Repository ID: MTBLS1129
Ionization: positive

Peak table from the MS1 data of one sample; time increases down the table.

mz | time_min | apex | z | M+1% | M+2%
361.000 | 0.33 | 8.2e3 | - | - | -
178.058 | 0.33 | 7.1e3 | - | - | -
630.956 | 0.33 | 6.4e3 | - | - | -
189.162 | 0.33 | 5.9e3 | - | - | -
592.823 | 0.33 | 5.0e3 | - | - | -
508.862 | 0.33 | 4.9e3 | - | - | -
372.886 | 0.33 | 4.8e3 | - | - | -
171.149 | 0.33 | 4.2e3 | - | - | -
388.860 | 0.33 | 4.0e3 | - | - | -
219.083 | 0.33 | 2.3e4 | - | - | -
496.813 | 0.33 | 2.1e4 | - | - | -
530.854 | 0.33 | 1.9e4 | - | - | -
698.777 | 0.33 | 1.9e4 | - | - | -
446.889 | 0.33 | 1.7e4 | - | - | -
387.009 | 0.33 | 1.7e4 | - | - | -
646.764 | 0.33 | 1.6e4 | - | - | -
682.803 | 0.33 | 1.6e4 | - | - | -
124.922 | 0.33 | 1.6e4 | - | - | -
578.775 | 0.33 | 1.6e4 | - | - | -
766.764 | 0.33 | 1.5e4 | - | - | -
358.836 | 0.33 | 1.4e4 | - | - | -
326.889 | 0.33 | 1.4e4 | - | - | -
714.751 | 0.33 | 1.4e4 | - | - | -
412.850 | 0.33 | 1.4e4 | - | - | -
512.785 | 0.33 | 1.1e4 | - | - | -
371.033 | 0.33 | 1.0e4 | - | - | -
106.951 | 0.33 | 1.0e4 | - | - | -
292.846 | 0.33 | 1.0e4 | - | - | -
351.993 | 0.33 | 6.4e3 | - | - | -
376.975 | 0.33 | 5.7e3 | - | - | -
179.091 | 0.33 | 4.3e3 | - | - | -
383.939 | 0.33 | 4.0e3 | - | - | -
255.896 | 0.34 | 1.4e4 | - | - | -
213.075 | 0.34 | 1.1e4 | - | - | -
197.101 | 0.34 | 6.6e3 | - | - | -
300.973 | 0.34 | 3.9e3 | - | - | -
196.877 | 0.34 | 1.9e4 | - | - | -
212.852 | 0.34 | 1.6e4 | - | - | -
203.933 | 0.34 | 1.0e4 | - | - | -
180.904 | 0.34 | 8.7e3 | - | - | -
185.959 | 0.35 | 1.6e4 | - | - | -
364.907 | 0.35 | 1.3e4 | - | - | -
438.976 | 0.35 | 5.6e3 | - | - | -
192.025 | 0.35 | 3.7e3 | - | - | -
110.071 | 0.35 | 2.2e4 | - | - | -
427.093 | 0.35 | 2.1e4 | - | - | -
158.092 | 0.35 | 2.0e4 | - | - | -
332.959 | 0.35 | 1.7e4 | - | - | -
348.934 | 0.35 | 1.6e4 | - | - | -
337.175 | 0.35 | 1.5e4 | - | - | -
169.986 | 0.35 | 1.5e4 | - | - | -
358.188 | 0.35 | 1.3e4 | - | - | -
195.003 | 0.35 | 1.2e4 | - | - | -
263.015 | 0.35 | 1.1e4 | - | - | -
353.054 | 0.35 | 9.9e3 | - | - | -
479.961 | 0.35 | 9.5e3 | - | - | -
278.987 | 0.35 | 8.5e3 | - | - | -
590.063 | 0.35 | 7.9e3 | - | - | -
162.956 | 0.35 | 7.2e3 | - | - | -
189.135 | 0.35 | 6.9e3 | - | - | -
305.920 | 0.35 | 5.1e3 | - | - | -
642.929 | 0.35 | 4.8e3 | - | - | -
401.144 | 0.35 | 4.6e3 | - | - | -
468.892 | 0.35 | 4.4e3 | - | - | -
152.031 | 0.35 | 3.9e3 | - | - | -
151.048 | 0.35 | 3.9e3 | - | - | -
574.090 | 0.35 | 3.9e3 | - | - | -
350.930 | 0.35 | 3.7e3 | - | - | -
363.992 | 0.35 | 3.6e3 | - | - | -
434.230 | 0.35 | 3.0e3 | - | - | -
157.108 | 0.35 | 3.0e3 | - | - | -
547.055 | 0.35 | 2.9e3 | - | - | -
290.149 | 0.36 | 2.1e4 | - | - | -
124.999 | 0.36 | 1.7e4 | - | - | -
250.093 | 0.36 | 1.6e4 | - | - | -
369.029 | 0.36 | 1.3e4 | - | - | -
326.032 | 0.36 | 1.1e4 | - | - | -
205.068 | 0.36 | 9.0e3 | - | - | -
495.931 | 0.36 | 8.8e3 | - | - | -
333.186 | 0.36 | 4.9e3 | - | - | -
391.195 | 0.36 | 4.6e3 | - | - | -
419.214 | 0.36 | 4.5e3 | - | - | -
401.017 | 0.36 | 4.5e3 | - | - | -
533.085 | 0.36 | 4.0e3 | - | - | -
318.134 | 0.36 | 3.9e3 | - | - | -
495.015 | 0.36 | 3.1e3 | - | - | -
405.201 | 0.36 | 3.1e3 | - | - | -
483.950 | 0.36 | 2.9e3 | - | - | -
309.132 | 0.36 | 2.0e4 | - | - | -
283.020 | 0.36 | 1.4e4 | - | - | -
344.035 | 0.36 | 9.3e3 | - | - | -
421.076 | 0.36 | 8.3e3 | - | - | -
298.996 | 0.36 | 7.1e3 | - | - | -
273.112 | 0.36 | 6.9e3 | - | - | -
378.119 | 0.36 | 6.6e3 | - | - | -
276.157 | 0.36 | 6.4e3 | - | - | -
549.059 | 0.36 | 5.2e3 | - | - | -
220.081 | 0.36 | 4.8e3 | - | - | -
375.197 | 0.36 | 4.2e3 | - | - | -
238.567 | 0.36 | 3.9e3 | - | - | -
159.075 | 0.36 | 3.9e3 | - | - | -
342.144 | 0.36 | 3.7e3 | - | - | -
320.979 | 0.36 | 3.7e3 | - | - | -
103.039 | 0.36 | 3.4e3 | - | - | -
541.035 | 0.36 | 3.0e3 | - | - | -
219.050 | 0.37 | 1.9e4 | - | - | -
306.063 | 0.37 | 1.7e4 | - | - | -
84.044 | 0.37 | 1.5e4 | - | - | -
126.022 | 0.37 | 1.3e4 | - | - | -
322.035 | 0.37 | 1.1e4 | - | - | -
234.100 | 0.37 | 1.1e4 | - | - | -
324.049 | 0.37 | 9.5e3 | - | - | -
394.037 | 0.37 | 8.7e3 | - | - | -
340.023 | 0.37 | 7.2e3 | - | - | -
102.055 | 0.37 | 5.7e3 | - | - | -
380.096 | 0.37 | 5.2e3 | - | - | -
442.007 | 0.37 | 4.7e3 | - | - | -
313.054 | 0.37 | 4.7e3 | - | - | -
97.028 | 0.37 | 4.7e3 | - | - | -
364.127 | 0.37 | 4.7e3 | - | - | -
497.064 | 0.37 | 4.1e3 | - | - | -
233.065 | 0.37 | 3.5e3 | - | - | -
310.115 | 0.37 | 2.1e4 | - | - | -
129.065 | 0.37 | 9.7e3 | - | - | -
114.066 | 0.37 | 8.5e3 | - | - | -
235.093 | 0.37 | 5.0e3 | - | - | -
674.159 | 0.37 | 4.7e3 | - | - | -
647.124 | 0.37 | 4.6e3 | - | - | -
543.375 | 0.37 | 4.2e3 | - | - | -
652.234 | 0.37 | 4.0e3 | - | - | -
178.144 | 0.37 | 3.9e3 | - | - | -
594.230 | 0.37 | 3.8e3 | - | - | -
171.150 | 0.38 | 2.1e4 | - | - | -
90.055 | 0.38 | 1.9e4 | - | - | -
244.082 | 0.38 | 1.8e4 | - | - | -
332.097 | 0.38 | 1.7e4 | - | - | -
348.072 | 0.38 | 1.6e4 | - | - | -
274.093 | 0.38 | 1.5e4 | - | - | -
298.060 | 0.38 | 1.2e4 | - | - | -
641.105 | 0.38 | 1.2e4 | 1 | 19 | -
138.055 | 0.38 | 9.6e3 | - | - | -
814.288 | 0.38 | 7.5e3 | 1 | 31 | -
414.974 | 0.38 | 7.0e3 | - | - | -
663.096 | 0.38 | 6.2e3 | - | - | -
527.399 | 0.38 | 6.1e3 | - | - | -
370.077 | 0.38 | 4.5e3 | - | - | -
568.189 | 0.38 | 4.4e3 | - | - | -
584.162 | 0.38 | 4.2e3 | - | - | -
487.034 | 0.38 | 3.8e3 | - | - | -
668.152 | 0.38 | 3.6e3 | - | - | -
479.050 | 0.38 | 3.3e3 | - | - | -
158.130 | 0.38 | 2.9e3 | - | - | -
803.157 | 0.38 | 9.4e3 | 1 | 24 | -
825.145 | 0.38 | 5.4e3 | - | - | -
782.297 | 0.38 | 4.8e3 | - | - | -
491.260 | 0.38 | 4.4e3 | - | - | -
326.957 | 0.38 | 3.3e3 | - | - | -
422.108 | 0.38 | 3.2e3 | - | - | -
256.017 | 0.38 | 3.1e3 | - | - | -
809.174 | 0.38 | 3.0e3 | - | - | -
228.978 | 0.39 | 1.9e4 | - | - | -
369.252 | 0.39 | 1.5e4 | 1 | 21 | -
851.271 | 0.39 | 1.3e4 | - | - | -
517.268 | 0.39 | 1.3e4 | - | - | -
374.218 | 0.39 | 1.2e4 | - | - | -
371.060 | 0.39 | 1.0e4 | - | - | -
867.246 | 0.39 | 1.0e4 | 1 | 28 | -
353.095 | 0.39 | 9.8e3 | 2 | 33 | -
329.194 | 0.39 | 9.3e3 | - | - | -
360.225 | 0.39 | 9.2e3 | - | - | -
317.194 | 0.39 | 8.2e3 | - | - | -
403.089 | 0.39 | 7.8e3 | - | - | -
282.119 | 0.39 | 7.1e3 | - | - | -
488.261 | 0.39 | 5.4e3 | - | - | -
319.140 | 0.39 | 5.4e3 | - | - | -
431.242 | 0.39 | 4.9e3 | - | - | -
333.144 | 0.39 | 4.6e3 | - | - | -
417.246 | 0.39 | 4.4e3 | - | - | -
201.086 | 0.39 | 4.2e3 | - | - | -
213.002 | 0.39 | 3.8e3 | - | - | -
430.238 | 0.39 | 3.2e3 | - | - | -
363.151 | 0.39 | 3.1e3 | - | - | -
402.246 | 0.39 | 3.1e3 | - | - | -
286.078 | 0.39 | 3.0e3 | - | - | -
161.030 | 0.39 | 3.0e3 | - | - | -
112.050 | 0.40 | 1.9e4 | - | - | -
416.229 | 0.40 | 1.7e4 | - | - | -
187.109 | 0.40 | 1.3e4 | - | - | -
327.070 | 0.40 | 1.1e4 | - | - | -
361.213 | 0.40 | 1.1e4 | 1 | 20 | -
346.042 | 0.40 | 9.8e3 | - | - | -
255.147 | 0.40 | 9.2e3 | - | - | -
238.042 | 0.40 | 8.6e3 | - | - | -
341.103 | 0.40 | 8.6e3 | - | - | -
362.014 | 0.40 | 8.2e3 | - | - | -
304.162 | 0.40 | 7.7e3 | - | - | -
177.007 | 0.40 | 7.5e3 | - | - | -
194.048 | 0.40 | 7.2e3 | - | - | -
314.084 | 0.40 | 5.8e3 | - | - | -
330.056 | 0.40 | 5.7e3 | - | - | -
